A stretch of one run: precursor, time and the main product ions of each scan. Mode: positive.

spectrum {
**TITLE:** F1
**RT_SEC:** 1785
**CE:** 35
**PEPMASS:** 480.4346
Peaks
290.2768,20
298.0751,24
408.0416,21
433.7402,43
435.7919,14
443.1591,32
461.1177,15
461.7971,100
462.9799,53
}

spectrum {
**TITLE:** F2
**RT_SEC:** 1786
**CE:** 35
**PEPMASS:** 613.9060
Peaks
355.9948,84
357.1659,70
544.8693,100
586.0148,27
596.6398,70
}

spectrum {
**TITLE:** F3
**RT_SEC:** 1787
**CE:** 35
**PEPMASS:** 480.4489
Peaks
306.9556,99
317.7170,29
389.4030,15
421.4848,23
435.7258,59
438.7124,20
440.0250,51
443.9881,14
452.4803,46
462.1734,73
463.1859,80
471.1468,100
471.9976,28
}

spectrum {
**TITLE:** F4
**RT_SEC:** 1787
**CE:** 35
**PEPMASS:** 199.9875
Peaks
111.0198,4
111.9955,2
158.9698,100
181.0506,2
182.1244,4
183.0779,5
}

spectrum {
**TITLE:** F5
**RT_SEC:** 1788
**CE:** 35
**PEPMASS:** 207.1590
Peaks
88.9617,19
123.0106,3
133.0152,48
145.0717,31
151.0546,100
189.0353,12
}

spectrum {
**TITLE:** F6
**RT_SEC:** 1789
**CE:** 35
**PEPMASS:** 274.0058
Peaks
160.9642,35
163.1438,37
217.2532,24
228.0069,20
229.1750,39
230.2511,19
232.9298,56
237.2337,22
246.1289,33
250.7626,23
255.1914,39
256.1386,100
257.2081,31
264.9937,30
}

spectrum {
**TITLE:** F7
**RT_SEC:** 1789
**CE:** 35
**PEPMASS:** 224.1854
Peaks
164.0738,2
164.9142,3
177.9522,6
180.0055,3
182.8944,83
200.8117,6
203.9847,2
206.2558,10
207.0592,100
208.1177,17
}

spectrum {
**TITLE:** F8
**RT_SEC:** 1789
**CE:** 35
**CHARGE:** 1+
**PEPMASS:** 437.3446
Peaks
148.9176,3
390.9299,11
392.0348,100
392.7865,3
419.3576,8
421.3076,4
428.7498,7
}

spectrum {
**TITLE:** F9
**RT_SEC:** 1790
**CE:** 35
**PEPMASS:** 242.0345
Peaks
80.9908,4
111.0422,5
123.0893,9
134.9321,5
149.1435,4
156.9182,4
195.1345,6
196.1431,16
197.0557,26
199.2426,6
200.9000,100
205.1461,29
223.2735,36
224.2789,41
}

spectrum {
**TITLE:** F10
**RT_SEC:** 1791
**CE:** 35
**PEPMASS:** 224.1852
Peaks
177.0110,3
178.0215,5
182.8295,77
203.7760,3
206.1673,7
207.1122,100
208.1205,12
}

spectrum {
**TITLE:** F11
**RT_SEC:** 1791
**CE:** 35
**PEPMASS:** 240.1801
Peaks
195.1048,100
}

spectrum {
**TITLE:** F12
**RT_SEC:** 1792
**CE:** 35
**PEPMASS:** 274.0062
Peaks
106.9408,10
109.0643,14
162.9793,24
164.0739,15
177.0854,15
199.1171,12
201.8965,19
215.0569,26
217.1598,55
218.2223,17
228.0883,19
232.8012,88
237.9636,19
255.8490,100
}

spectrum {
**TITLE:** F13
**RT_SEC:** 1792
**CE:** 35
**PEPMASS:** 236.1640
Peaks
151.0066,9
165.9613,100
221.1276,3
}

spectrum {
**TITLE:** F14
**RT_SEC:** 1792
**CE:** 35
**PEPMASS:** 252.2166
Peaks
116.9853,2
189.0217,2
207.1338,100
210.8963,39
228.8941,12
234.0211,40
235.0338,8
}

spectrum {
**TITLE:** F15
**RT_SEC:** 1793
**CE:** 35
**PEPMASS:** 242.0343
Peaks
81.0312,8
94.9597,4
109.0705,19
121.0382,8
127.1190,4
135.0850,4
185.0349,10
195.9658,31
196.9944,22
200.9014,100
204.9590,11
206.2169,4
218.8049,8
224.2364,25
}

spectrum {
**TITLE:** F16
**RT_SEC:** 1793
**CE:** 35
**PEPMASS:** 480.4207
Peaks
236.9357,76
268.0878,47
271.0519,38
345.8968,31
380.2690,20
433.7568,100
436.7059,51
437.3134,48
439.2058,56
443.3503,27
444.8116,20
455.8630,40
461.7593,27
462.9417,34
}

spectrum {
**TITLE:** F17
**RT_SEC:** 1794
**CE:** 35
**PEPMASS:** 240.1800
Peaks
195.1464,100
}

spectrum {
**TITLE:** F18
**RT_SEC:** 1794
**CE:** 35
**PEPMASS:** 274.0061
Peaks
108.9973,11
144.8452,10
149.0082,17
177.1843,21
196.8814,14
203.2434,47
210.9097,18
214.9793,9
218.2197,39
229.8497,15
232.8881,100
255.1982,72
256.1563,66
258.3217,10
}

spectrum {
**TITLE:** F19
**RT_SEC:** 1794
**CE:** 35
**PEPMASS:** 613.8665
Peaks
296.2797,20
355.2390,48
499.2010,20
506.3846,24
528.7548,30
568.0016,72
578.3736,48
584.8243,30
586.4936,53
595.6500,100
}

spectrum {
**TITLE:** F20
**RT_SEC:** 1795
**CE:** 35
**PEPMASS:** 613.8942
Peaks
269.2683,27
354.9162,17
513.4654,19
549.8160,54
560.0410,100
578.0628,53
595.6945,46
}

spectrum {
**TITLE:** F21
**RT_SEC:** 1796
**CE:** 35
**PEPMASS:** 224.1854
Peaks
178.1102,3
182.8385,72
206.0493,7
207.0183,100
208.0744,11
210.0604,2
}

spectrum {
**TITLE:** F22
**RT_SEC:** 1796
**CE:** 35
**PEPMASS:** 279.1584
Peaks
148.9533,31
167.0460,4
204.8882,100
233.0998,3
237.2078,3
238.0144,7
243.1632,2
251.2670,2
261.0615,8
}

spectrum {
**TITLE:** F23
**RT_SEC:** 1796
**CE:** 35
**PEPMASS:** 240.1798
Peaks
195.0165,100
222.0753,2
}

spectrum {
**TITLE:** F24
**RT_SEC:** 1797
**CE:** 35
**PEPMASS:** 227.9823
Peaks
168.9004,3
181.9634,3
186.9581,100
209.1792,11
210.0291,12
211.0983,3
}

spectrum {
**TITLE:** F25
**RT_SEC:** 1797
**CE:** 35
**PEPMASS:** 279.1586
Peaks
148.9549,27
166.9818,7
204.8364,100
221.2039,2
223.1302,2
237.9749,5
261.2667,8
}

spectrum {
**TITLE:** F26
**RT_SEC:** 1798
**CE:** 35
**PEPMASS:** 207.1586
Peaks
88.9356,22
107.0803,3
123.1564,3
133.0226,53
145.0597,29
147.0069,3
151.0725,100
160.9118,2
163.0811,3
178.9694,2
189.0420,12
191.0225,2
}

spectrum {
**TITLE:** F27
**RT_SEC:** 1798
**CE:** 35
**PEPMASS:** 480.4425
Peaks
370.8982,21
380.7018,23
381.8683,22
389.9297,96
400.1513,19
417.2641,25
421.0470,24
435.1147,84
438.8692,47
456.7114,19
462.0753,100
462.9607,63
}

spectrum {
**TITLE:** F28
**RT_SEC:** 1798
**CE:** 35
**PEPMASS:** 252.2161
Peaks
133.0807,2
151.0240,4
188.9474,4
207.1013,100
211.0146,34
215.9258,4
228.9158,8
234.0434,33
234.9093,4
237.2565,2
}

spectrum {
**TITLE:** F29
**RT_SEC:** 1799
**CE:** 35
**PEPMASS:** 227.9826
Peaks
186.9032,100
191.1178,2
209.2137,9
210.1095,8
210.9994,4
}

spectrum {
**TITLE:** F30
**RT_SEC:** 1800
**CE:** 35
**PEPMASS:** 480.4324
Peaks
203.0879,18
267.1594,51
361.8487,15
373.0793,36
382.1022,31
417.1147,63
433.7317,100
438.8568,61
445.0227,60
461.8211,57
463.0670,69
464.7945,18
}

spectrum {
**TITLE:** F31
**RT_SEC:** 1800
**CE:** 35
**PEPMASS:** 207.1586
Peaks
88.9111,25
100.9711,2
106.9617,3
132.9932,59
144.9671,30
151.0517,100
163.0569,2
166.0310,3
189.0819,12
}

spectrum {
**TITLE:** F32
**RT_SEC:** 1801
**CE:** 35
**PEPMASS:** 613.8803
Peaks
357.0726,34
568.1450,34
577.5925,40
596.2419,100
}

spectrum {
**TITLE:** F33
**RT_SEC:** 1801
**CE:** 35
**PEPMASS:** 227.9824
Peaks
121.0584,2
168.9862,3
169.9559,2
186.8399,100
209.1857,6
210.0839,9
211.1129,2
}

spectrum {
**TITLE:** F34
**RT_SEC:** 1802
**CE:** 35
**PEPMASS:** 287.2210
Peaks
160.8791,14
175.0327,40
187.1629,17
197.0968,19
198.8038,70
203.2406,20
213.1584,19
225.0120,76
227.1485,25
245.0596,24
251.2200,18
269.2241,100
269.9224,24
272.9178,22
}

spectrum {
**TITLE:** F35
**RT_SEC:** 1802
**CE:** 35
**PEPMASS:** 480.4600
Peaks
245.0121,20
281.3337,16
350.9962,11
434.4009,24
461.9638,64
462.9467,100
}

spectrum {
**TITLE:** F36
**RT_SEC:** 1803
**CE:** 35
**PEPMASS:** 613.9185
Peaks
357.1383,16
492.8749,33
515.8849,28
534.2894,45
542.2376,26
550.9962,100
552.5789,34
596.9612,79
}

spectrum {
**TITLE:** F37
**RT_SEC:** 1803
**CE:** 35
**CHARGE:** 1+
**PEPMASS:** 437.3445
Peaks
279.7113,2
310.8063,2
323.1055,2
391.2992,32
392.0256,100
396.0884,5
413.0252,3
419.1344,5
}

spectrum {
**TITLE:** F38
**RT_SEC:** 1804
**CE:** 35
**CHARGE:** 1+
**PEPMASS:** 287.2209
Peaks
110.9203,28
124.8661,16
163.0128,32
174.9663,83
177.1272,23
186.9576,31
199.1380,81
222.9366,45
224.0072,14
224.9231,83
240.8986,20
245.9454,19
269.0757,100
271.0877,24
}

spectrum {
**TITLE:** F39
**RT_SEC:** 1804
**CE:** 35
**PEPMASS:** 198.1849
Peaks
68.9442,53
71.9097,19
79.0112,24
80.9771,42
82.9774,100
93.0259,41
94.9486,44
96.9125,96
99.8597,40
106.9368,64
111.0005,38
114.0645,26
121.0203,50
128.0409,28
}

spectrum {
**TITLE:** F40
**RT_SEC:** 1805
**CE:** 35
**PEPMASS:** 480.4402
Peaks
393.3299,23
394.7737,43
397.9227,24
406.4145,53
408.9066,23
417.0136,19
418.0766,28
435.4803,15
438.9757,55
445.0994,16
456.0843,93
462.0879,100
463.1139,42
464.9788,25
}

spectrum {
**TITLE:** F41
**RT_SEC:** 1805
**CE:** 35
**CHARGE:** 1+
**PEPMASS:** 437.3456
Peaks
260.3167,5
279.9743,4
392.1803,100
396.0515,3
418.9803,7
}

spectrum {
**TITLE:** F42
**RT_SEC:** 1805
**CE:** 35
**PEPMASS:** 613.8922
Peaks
356.2002,100
357.0349,76
464.9952,90
567.7788,69
572.5471,57
576.0887,62
577.9234,55
586.7748,62
596.8103,55
}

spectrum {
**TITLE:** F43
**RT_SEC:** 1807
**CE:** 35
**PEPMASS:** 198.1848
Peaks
68.9463,47
72.0211,22
80.9812,52
83.0163,100
93.0051,33
95.0056,55
96.9461,91
100.0446,33
107.0475,60
111.0171,29
114.0216,37
121.0435,52
128.0157,24
180.0930,23
}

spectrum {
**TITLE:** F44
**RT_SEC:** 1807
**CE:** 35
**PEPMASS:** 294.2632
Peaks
248.9879,100
252.9694,4
276.0300,4
}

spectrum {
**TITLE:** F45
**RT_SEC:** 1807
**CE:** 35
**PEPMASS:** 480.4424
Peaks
363.6840,60
391.3302,20
434.9499,43
438.4463,100
461.8640,30
463.1122,39
}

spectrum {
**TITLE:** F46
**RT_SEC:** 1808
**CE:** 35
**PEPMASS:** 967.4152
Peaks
926.4349,100
949.8135,71
}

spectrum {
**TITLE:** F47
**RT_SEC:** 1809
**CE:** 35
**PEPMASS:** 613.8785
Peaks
554.4952,45
595.9265,31
597.1131,52
598.6887,100
}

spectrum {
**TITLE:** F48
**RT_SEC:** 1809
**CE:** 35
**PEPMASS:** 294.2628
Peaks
231.0426,3
249.1107,100
253.0103,3
276.1153,3
}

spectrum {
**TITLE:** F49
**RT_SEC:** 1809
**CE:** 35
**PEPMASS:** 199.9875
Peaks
68.9592,2
97.0455,2
97.9446,2
108.1180,2
112.0240,3
158.8384,100
182.1264,5
183.0942,5
}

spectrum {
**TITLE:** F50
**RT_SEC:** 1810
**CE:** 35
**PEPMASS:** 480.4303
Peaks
332.2922,26
380.1003,17
393.1161,16
393.7176,18
408.9574,21
424.7443,33
433.7943,34
437.8637,19
443.7355,24
453.1908,70
454.0129,34
462.0307,100
463.1056,32
468.3277,69
}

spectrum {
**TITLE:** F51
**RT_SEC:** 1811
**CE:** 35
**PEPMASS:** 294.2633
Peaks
249.0121,100
252.7928,3
275.9489,4
}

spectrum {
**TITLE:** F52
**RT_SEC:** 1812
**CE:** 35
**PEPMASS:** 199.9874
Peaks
83.9930,2
95.9411,2
158.9350,100
181.9980,4
183.0733,4
}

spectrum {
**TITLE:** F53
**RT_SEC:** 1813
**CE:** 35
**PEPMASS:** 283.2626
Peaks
94.9460,19
108.9939,12
121.1215,8
123.1075,7
135.1441,12
137.0217,8
149.1187,9
165.0281,8
168.9867,8
191.2043,7
194.8418,7
241.2463,7
247.2118,42
265.2642,100
}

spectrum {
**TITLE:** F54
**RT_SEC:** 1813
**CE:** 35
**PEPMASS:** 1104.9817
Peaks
989.5383,71
1086.7388,100
}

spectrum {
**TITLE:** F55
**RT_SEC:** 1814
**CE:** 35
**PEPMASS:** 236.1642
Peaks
151.0233,7
165.9889,100
180.1651,3
221.1317,3
}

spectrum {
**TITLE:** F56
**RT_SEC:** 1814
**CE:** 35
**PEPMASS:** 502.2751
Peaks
428.2751,17
439.2038,16
446.8110,27
455.9156,47
456.5596,99
461.1905,48
466.8880,36
484.1559,54
484.8909,100
486.9680,28
}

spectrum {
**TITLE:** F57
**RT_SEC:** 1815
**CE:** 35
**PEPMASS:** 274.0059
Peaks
136.0236,17
149.1270,30
161.1009,25
177.0325,16
191.1401,21
202.1398,62
217.1174,17
218.2464,37
229.0153,37
231.9601,17
245.9593,19
250.9081,18
255.9972,100
256.8810,21
}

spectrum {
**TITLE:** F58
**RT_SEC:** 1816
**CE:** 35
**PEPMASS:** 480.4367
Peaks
266.9943,91
295.2420,36
312.1840,54
391.9517,100
406.2094,27
420.3578,88
439.3679,80
441.7904,51
461.8635,30
462.7754,27
}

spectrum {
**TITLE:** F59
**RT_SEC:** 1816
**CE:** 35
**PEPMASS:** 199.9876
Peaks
83.0444,3
97.8965,2
111.1075,3
158.9648,100
181.0299,2
182.0639,5
183.1532,8
}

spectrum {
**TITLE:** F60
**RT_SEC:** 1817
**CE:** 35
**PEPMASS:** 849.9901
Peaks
643.2679,100
}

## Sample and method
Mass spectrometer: LTQ-FT (Thermo Fisher Scientific)
This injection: blank injection
Title: LC-MS analysis of parsley
Accession: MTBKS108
